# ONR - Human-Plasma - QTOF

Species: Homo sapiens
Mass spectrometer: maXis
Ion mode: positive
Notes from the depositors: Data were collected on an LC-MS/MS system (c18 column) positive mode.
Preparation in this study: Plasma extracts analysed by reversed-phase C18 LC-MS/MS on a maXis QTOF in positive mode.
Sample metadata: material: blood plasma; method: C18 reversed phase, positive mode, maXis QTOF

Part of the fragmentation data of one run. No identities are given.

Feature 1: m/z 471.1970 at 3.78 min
M/Z  Relative intensity
471.196  100
435.223  6
156.080  3
330.832  3
436.226  3

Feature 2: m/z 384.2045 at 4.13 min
M/Z  Relative intensity
384.204  100
89.057  11
313.207  6
381.696  6

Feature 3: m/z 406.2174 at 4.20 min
M/Z  Relative intensity
406.218  100
246.186  78
223.097  23
221.102  16
89.060  15
205.130  15
224.102  14
224.130  14

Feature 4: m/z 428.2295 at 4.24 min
M/Z  Relative intensity
428.230  100
425.724  5
425.233  4
177.112  3
133.087  3
233.069  2
426.216  2
277.097  2

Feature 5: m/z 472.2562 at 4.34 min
M/Z  Relative intensity
472.258  100
469.249  6
469.751  3
89.059  3
133.087  2
470.256  2
144.077  2
233.066  2
177.112  1

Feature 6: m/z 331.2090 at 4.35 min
M/Z  Relative intensity
331.209  100
329.196  15
241.099  9
240.101  6
184.042  4
285.123  4

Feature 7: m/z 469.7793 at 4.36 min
M/Z  Relative intensity
133.085  100
262.122  100
284.141  95
290.212  93

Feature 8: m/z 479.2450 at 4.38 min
M/Z  Relative intensity
479.247  100
133.084  7
361.828  6
144.077  5

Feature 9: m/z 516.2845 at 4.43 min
M/Z  Relative intensity
516.283  100
513.275  3
133.085  1
333.062  1
367.044  1
385.043  1
513.780  1
199.093  1

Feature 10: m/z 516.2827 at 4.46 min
M/Z  Relative intensity
516.283  100
514.278  8

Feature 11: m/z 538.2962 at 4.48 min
M/Z  Relative intensity
538.296  100
536.286  3
177.112  2
535.780  2
133.086  1
535.295  1

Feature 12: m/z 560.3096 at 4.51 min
M/Z  Relative intensity
560.310  100
177.112  2
89.061  2
387.215  2
557.298  1
558.295  1
557.803  1
144.084  1
487.049  1

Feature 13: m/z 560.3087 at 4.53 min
M/Z  Relative intensity
560.307  100
220.934  5
288.939  5

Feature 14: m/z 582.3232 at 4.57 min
M/Z  Relative intensity
582.323  100
133.088  6
580.319  4
89.059  4
558.015  3

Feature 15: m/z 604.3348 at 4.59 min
M/Z  Relative intensity
604.334  100
133.085  3
89.059  3

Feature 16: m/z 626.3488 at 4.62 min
M/Z  Relative intensity
623.032  100
626.348  51
624.035  25
541.007  12
622.026  7
559.018  6
540.007  4
476.998  3
477.989  3
456.995  3
623.334  3
478.997  3
331.954  2
623.967  2

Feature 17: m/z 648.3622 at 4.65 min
M/Z  Relative intensity
648.361  100
648.255  2

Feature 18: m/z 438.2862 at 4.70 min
M/Z  Relative intensity
438.285  100
274.218  60
292.234  13
418.260  8
275.219  7
293.227  6
341.237  5
420.272  5
272.203  5

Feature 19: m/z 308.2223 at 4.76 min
M/Z  Relative intensity
308.224  100
290.213  82
291.213  20
136.074  16
123.065  10
179.129  9
286.132  5

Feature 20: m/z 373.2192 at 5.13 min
M/Z  Relative intensity
373.220  100
307.996  7
297.489  7
276.489  5
313.201  4

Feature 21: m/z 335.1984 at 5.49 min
M/Z  Relative intensity
105.070  100
335.198  26
243.136  10
231.136  8
106.074  7
229.117  4
139.071  4
103.055  3
304.230  3

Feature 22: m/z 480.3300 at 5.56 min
M/Z  Relative intensity
480.332  100
316.264  69
317.270  13
334.272  5
335.270  5
288.266  5
477.231  5

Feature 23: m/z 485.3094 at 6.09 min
M/Z  Relative intensity
485.308  100
483.290  14

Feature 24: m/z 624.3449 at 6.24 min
M/Z  Relative intensity
622.029  100
540.006  11
477.988  4
558.016  3
475.993  2
393.970  2
455.987  2

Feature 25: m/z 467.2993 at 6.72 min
M/Z  Relative intensity
467.298  100
465.282  19
80.947  4
262.925  4
119.086  4

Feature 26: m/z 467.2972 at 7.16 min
M/Z  Relative intensity
467.297  100
465.287  11
177.096  3

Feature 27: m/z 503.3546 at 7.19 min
M/Z  Relative intensity
503.354  100
467.298  23
468.301  11
501.333  4

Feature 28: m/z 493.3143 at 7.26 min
M/Z  Relative intensity
493.312  100
80.947  5
320.258  4

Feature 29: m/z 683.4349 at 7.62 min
M/Z  Relative intensity
683.435  100
353.280  5

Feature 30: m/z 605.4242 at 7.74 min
M/Z  Relative intensity
605.426  100

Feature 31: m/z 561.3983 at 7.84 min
M/Z  Relative intensity
561.396  100
310.312  9
559.392  6
348.287  4

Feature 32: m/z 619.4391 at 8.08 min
M/Z  Relative intensity
540.004  100
619.439  68
477.988  44
558.017  33
475.995  27
393.972  24
455.987  20
415.973  19
413.976  16
331.953  12
351.960  10
541.010  9
373.963  7
457.984  6
353.955  5
478.991  5
329.960  5
289.948  5
291.939  5
290.928  5
411.982  4
269.937  4
395.967  4
125.991  4
267.943  4
333.949  4
349.963  4
391.975  4

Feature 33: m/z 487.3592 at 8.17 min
M/Z  Relative intensity
375.171  100
487.360  89
319.109  70
263.046  38
376.178  24
320.112  20
431.233  10
377.180  5
485.333  5
337.120  4
264.053  4
393.183  4
485.262  3
281.060  3

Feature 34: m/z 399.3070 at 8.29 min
M/Z  Relative intensity
311.295  100
399.310  34
312.297  18
379.318  4
313.301  3
283.266  3
83.087  2
95.085  2
164.922  2

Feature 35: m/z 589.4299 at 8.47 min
M/Z  Relative intensity
589.429  100
587.547  34
519.260  4
520.266  3
80.949  2
437.146  2

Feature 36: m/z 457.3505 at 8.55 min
M/Z  Relative intensity
457.350  100
343.221  14
398.268  6
355.224  4
345.240  3

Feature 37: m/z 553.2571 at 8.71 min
M/Z  Relative intensity
550.630  100
553.256  97
551.633  45
419.180  6
298.347  4

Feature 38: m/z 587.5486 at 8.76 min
M/Z  Relative intensity
587.549  100
586.044  6

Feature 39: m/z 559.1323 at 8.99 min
M/Z  Relative intensity
559.132  100
357.066  3

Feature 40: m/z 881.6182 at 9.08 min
M/Z  Relative intensity
881.620  100

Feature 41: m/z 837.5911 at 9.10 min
M/Z  Relative intensity
837.594  100
242.848  2

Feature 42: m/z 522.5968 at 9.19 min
M/Z  Relative intensity
522.598  100
80.948  5

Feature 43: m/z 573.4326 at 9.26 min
M/Z  Relative intensity
573.435  100
242.847  5
80.946  3

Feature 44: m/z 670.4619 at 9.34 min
M/Z  Relative intensity
670.456  100
311.294  14
184.888  6
283.265  6
667.641  5
668.634  5

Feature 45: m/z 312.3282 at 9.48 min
M/Z  Relative intensity
312.326  100
116.108  3
130.122  3

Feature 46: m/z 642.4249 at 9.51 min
M/Z  Relative intensity
642.425  100
283.261  35
311.294  16
639.610  11
137.010  9
312.299  9
181.082  9
391.309  9
193.084  9
171.012  8
237.113  8
137.055  7
140.068  7
639.417  7
255.122  6
521.330  6
284.821  6
251.128  6
121.011  6
209.073  5
271.119  5
239.087  5
333.220  5
413.176  5
184.890  5

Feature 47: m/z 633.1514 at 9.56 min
M/Z  Relative intensity
633.152  100
357.068  4
356.069  3
299.062  2
225.064  2
359.070  2
223.066  1
373.099  1
301.060  1
287.011  1
355.071  1
631.450  1
184.888  1
267.997  1
358.071  1
242.842  1
361.027  1
251.127  1
244.844  1
205.050  1
300.065  1
359.030  1
371.101  1
283.046  1

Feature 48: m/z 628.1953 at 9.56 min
M/Z  Relative intensity
355.072  100
223.065  39
299.060  29
359.028  28
356.071  26
285.010  24
371.102  19
281.051  18
300.064  16
266.997  15
341.018  14
357.071  13
225.043  11
207.032  11
149.047  9
342.016  9
429.090  9
167.057  8
267.999  8
224.064  8
286.012  8
372.102  7
373.092  7
360.028  7
625.040  7
227.040  6
358.072  6
301.061  6

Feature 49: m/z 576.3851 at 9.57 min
M/Z  Relative intensity
576.386  100
573.429  4
184.886  4
305.240  3
295.147  3

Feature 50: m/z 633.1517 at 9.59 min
M/Z  Relative intensity
633.151  100
357.067  4
631.491  3
300.067  2
242.846  2
227.047  2
223.071  2
299.063  2
301.059  2
207.032  2
355.070  2

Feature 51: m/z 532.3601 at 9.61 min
M/Z  Relative intensity
532.358  100
184.885  5
529.424  4
123.042  4
132.985  3
242.843  3
193.081  3
255.125  3
165.051  3
133.086  3
